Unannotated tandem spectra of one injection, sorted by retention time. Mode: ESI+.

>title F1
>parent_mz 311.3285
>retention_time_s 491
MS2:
125.040=3
139.034=3
151.094=5
159.067=5
177.060=5
192.114=3
195.133=5
237.101=4
239.073=7
257.142=6
275.149=43
276.199=12
291.105=12
292.175=3
293.146=100
294.155=12

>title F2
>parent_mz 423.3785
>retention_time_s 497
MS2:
263.090=23
293.291=18
295.072=49
319.263=15
335.087=20
351.100=30
368.995=16
369.232=19
370.123=15
377.314=21
380.036=52
381.068=100
381.993=19
387.214=20
401.946=15
403.231=25
404.128=26
404.858=18
405.225=39
406.065=20
407.282=71
408.037=20

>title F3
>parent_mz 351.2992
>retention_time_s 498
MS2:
146.985=5
159.964=6
187.033=34
194.997=22
196.090=8
201.050=18
215.060=10
223.048=34
249.054=10
255.076=11
259.106=5
276.995=8
295.056=6
306.038=7
310.086=6
313.120=9
315.128=6
331.117=100
332.107=18
333.145=22
334.142=11
338.115=6

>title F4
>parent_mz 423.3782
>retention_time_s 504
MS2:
255.153=9
259.090=12
279.092=12
281.079=11
299.071=11
324.343=19
335.191=23
338.088=9
339.161=12
351.073=13
353.156=27
354.168=12
364.142=14
367.235=10
381.102=30
386.138=9
387.113=21
395.131=11
404.152=32
405.256=100
406.188=29
407.180=12

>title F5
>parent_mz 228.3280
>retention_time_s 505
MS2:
122.022=23
139.022=5
149.053=6
155.022=9
175.179=6
182.084=5
185.179=8
191.053=32
191.209=6
204.897=5
208.837=15
209.110=100
210.239=3
226.146=8

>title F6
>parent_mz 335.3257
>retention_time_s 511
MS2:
141.022=11
155.960=4
159.053=8
177.084=6
195.039=100
209.054=4
210.991=4
233.092=7
241.022=9
243.022=4
258.241=3
276.058=4
279.178=3
281.053=4
285.959=5
294.180=6
308.293=10
310.274=3
316.234=9
317.162=24
317.742=4
318.183=22

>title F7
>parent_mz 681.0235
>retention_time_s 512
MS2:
322.179=9
349.166=16
350.061=8
351.082=28
367.119=41
368.102=22
369.098=59
370.181=9
385.389=9
400.151=10
464.022=9
538.126=21
539.131=49
540.151=100
541.145=33
542.021=8
644.273=7
661.389=37
662.289=34
663.354=21
664.263=15
679.344=13

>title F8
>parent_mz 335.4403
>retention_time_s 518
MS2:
121.084=6
163.140=5
177.990=3
193.865=6
197.990=4
221.081=30
221.239=8
222.158=11
234.989=32
241.241=10
245.046=5
251.052=15
252.142=10
259.022=3
263.303=6
277.200=7
278.178=4
294.365=3
301.116=3
313.146=4
317.194=100
318.211=25

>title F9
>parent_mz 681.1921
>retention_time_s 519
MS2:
266.976=15
281.014=7
285.012=9
326.033=8
349.065=10
351.130=19
367.082=11
369.116=19
387.178=15
387.651=8
388.784=8
478.149=25
479.112=100
480.140=24
546.011=9
561.195=20
562.192=14
563.187=9
579.143=46
580.132=42
581.121=19
661.349=10

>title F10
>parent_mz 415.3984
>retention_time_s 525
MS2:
117.131=4
119.109=100
120.130=11
127.009=9
133.082=13
151.081=9
247.013=8
251.059=3
258.865=4
259.047=5
277.056=12
279.006=8
295.056=24
296.071=6
388.148=3
397.137=20
398.275=26
399.275=4

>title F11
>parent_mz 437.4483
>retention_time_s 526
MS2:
243.029=6
267.035=10
279.083=12
303.061=100
304.037=18
335.175=6
336.268=9
347.209=7
364.244=9
377.143=16
380.023=5
395.072=8
400.200=9
402.324=9
403.263=10
407.184=8
415.897=7
417.424=6
418.202=28
419.195=15
420.253=12
421.285=12

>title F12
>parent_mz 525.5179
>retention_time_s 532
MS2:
293.151=3
335.140=15
336.225=5
351.147=4
353.221=17
354.226=4
409.237=4
423.034=3
463.275=3
464.227=3
468.106=9
489.297=17
490.248=11
491.095=7
495.317=4
506.274=19
507.284=100
508.255=38
509.224=7

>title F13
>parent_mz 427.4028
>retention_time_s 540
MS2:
195.104=8
233.103=10
269.094=16
283.033=7
285.173=13
286.090=7
287.086=13
288.115=9
292.063=10
310.149=16
311.197=10
339.178=11
353.209=7
363.282=9
366.071=8
367.135=16
381.304=8
391.244=44
392.239=13
408.188=53
409.285=100
410.237=49

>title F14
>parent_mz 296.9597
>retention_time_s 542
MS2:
121.145=6
133.097=5
151.099=3
165.083=4
179.115=3
221.172=4
241.201=7
259.159=7
277.147=100
278.182=14
279.152=28

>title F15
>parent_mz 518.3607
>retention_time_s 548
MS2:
184.072=100
185.030=3
293.197=6
294.087=6
327.140=3
434.240=3
499.224=4
500.270=93
501.235=22
502.187=6

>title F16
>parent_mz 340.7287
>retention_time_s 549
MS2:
137.073=14
158.834=9
176.897=7
184.197=7
187.228=12
196.928=6
197.928=5
198.182=5
200.150=100
201.115=23
201.197=6
207.008=6
277.149=5
279.085=5
283.103=12
292.965=7
303.209=8
305.179=8
321.094=18
322.078=28
323.134=17
330.084=7

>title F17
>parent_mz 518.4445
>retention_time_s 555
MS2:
184.021=28
500.259=100
501.255=29
502.237=3

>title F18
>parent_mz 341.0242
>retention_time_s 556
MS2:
155.116=28
171.094=5
186.214=100
187.107=6
197.908=10
199.019=5
200.153=30
207.116=7
214.990=7
227.979=5
254.023=5
261.834=7
269.334=7
277.087=12
281.709=8
294.178=5
295.143=37
296.214=9
298.860=10
321.144=17
322.151=10
326.147=6

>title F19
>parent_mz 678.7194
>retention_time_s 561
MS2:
349.106=26
350.158=47
351.171=56
365.193=28
366.115=31
367.160=82
368.089=22
427.110=40
523.148=27
525.177=20
536.149=27
538.249=39
539.209=30
549.134=19
551.111=19
554.215=25
567.167=25
642.314=20
659.306=52
660.264=100
661.339=55
662.339=65

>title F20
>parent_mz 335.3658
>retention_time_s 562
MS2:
189.077=16
190.038=16
198.116=9
201.116=32
204.899=11
223.076=46
251.122=9
263.137=9
279.037=17
280.177=32
281.181=13
292.337=10
296.752=9
297.147=40
298.173=100
299.133=20
315.116=53
316.176=10
317.170=55
318.146=9
326.053=12
332.865=8

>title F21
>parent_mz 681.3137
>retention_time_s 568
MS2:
350.081=33
351.076=29
367.174=48
369.125=39
370.074=64
387.012=44
388.328=39
388.815=21
389.183=35
392.223=26
401.865=30
402.951=46
425.061=22
426.122=60
426.498=21
525.105=40
538.161=55
554.204=35
661.268=100
662.273=87
663.284=82
664.269=35

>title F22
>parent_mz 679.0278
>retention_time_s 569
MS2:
349.054=17
350.134=20
351.091=20
352.062=16
367.078=18
370.111=20
386.315=24
387.105=16
387.734=14
424.056=27
474.184=59
492.213=81
520.207=15
523.167=18
525.098=17
538.213=31
589.213=17
642.298=17
659.258=18
660.254=100
661.239=48
662.259=50

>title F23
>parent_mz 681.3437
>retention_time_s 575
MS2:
335.306=18
350.087=19
351.156=91
352.121=34
353.156=32
366.110=17
367.134=47
368.070=23
369.106=43
371.079=17
475.214=39
507.177=19
525.204=55
538.147=24
644.215=18
645.265=20
661.237=87
661.464=54
662.275=100
663.324=100
664.337=41
665.307=42

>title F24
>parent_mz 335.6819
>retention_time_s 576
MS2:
153.083=60
188.912=4
190.948=4
202.972=4
205.071=100
205.999=9
206.930=4
237.022=3
275.117=3
276.157=4
285.085=3
288.959=3
293.055=3
316.157=8
317.188=12

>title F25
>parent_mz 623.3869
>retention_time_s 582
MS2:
241.041=6
351.128=12
369.119=67
376.429=6
423.145=90
424.126=18
441.126=9
477.156=59
478.289=7
495.201=54
496.252=17
551.157=80
552.145=16
553.315=13
569.136=100
570.221=19
586.029=8
587.269=11
591.678=5
593.334=6
604.357=20
606.084=7

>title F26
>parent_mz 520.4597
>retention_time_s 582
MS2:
184.038=85
185.054=5
501.311=5
502.317=100
503.274=30
504.251=7

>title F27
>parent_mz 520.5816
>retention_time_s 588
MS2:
184.030=26
502.303=100
503.291=29
504.295=4

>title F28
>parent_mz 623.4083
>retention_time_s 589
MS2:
293.173=29
299.086=16
349.174=25
419.142=21
423.111=21
469.203=21
477.155=13
495.207=13
551.203=27
552.335=16
569.098=15
569.372=19
576.215=30
586.329=36
587.388=29
592.270=14
603.312=28
604.333=61
605.366=54
606.349=44
607.300=13
621.364=100

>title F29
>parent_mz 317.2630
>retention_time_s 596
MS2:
134.022=7
187.048=4
201.024=7
215.147=6
217.041=4
223.022=12
227.101=7
237.053=4
245.994=8
246.915=10
258.960=9
261.199=5
272.316=4
273.073=22
274.209=11
279.162=5
280.260=6
297.315=100
298.342=56
300.256=5
301.163=9
302.991=6

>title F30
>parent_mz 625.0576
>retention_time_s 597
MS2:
192.949=7
299.138=14
328.138=7
332.104=30
347.083=10
348.144=8
349.118=100
350.085=9
351.176=18
419.175=54
420.168=10
469.123=42
470.120=7
551.162=7
587.331=12
591.300=14
605.286=43
605.512=8
606.287=42
607.295=41
608.223=16
623.300=21

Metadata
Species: Fungi
Instrument: amaZon X
Preparation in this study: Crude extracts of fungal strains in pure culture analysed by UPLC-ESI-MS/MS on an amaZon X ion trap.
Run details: material: crude extract of pure fungal culture; method: UPLC-ESI-MS/MS, amaZon X; setting: root endosphere isolate
Data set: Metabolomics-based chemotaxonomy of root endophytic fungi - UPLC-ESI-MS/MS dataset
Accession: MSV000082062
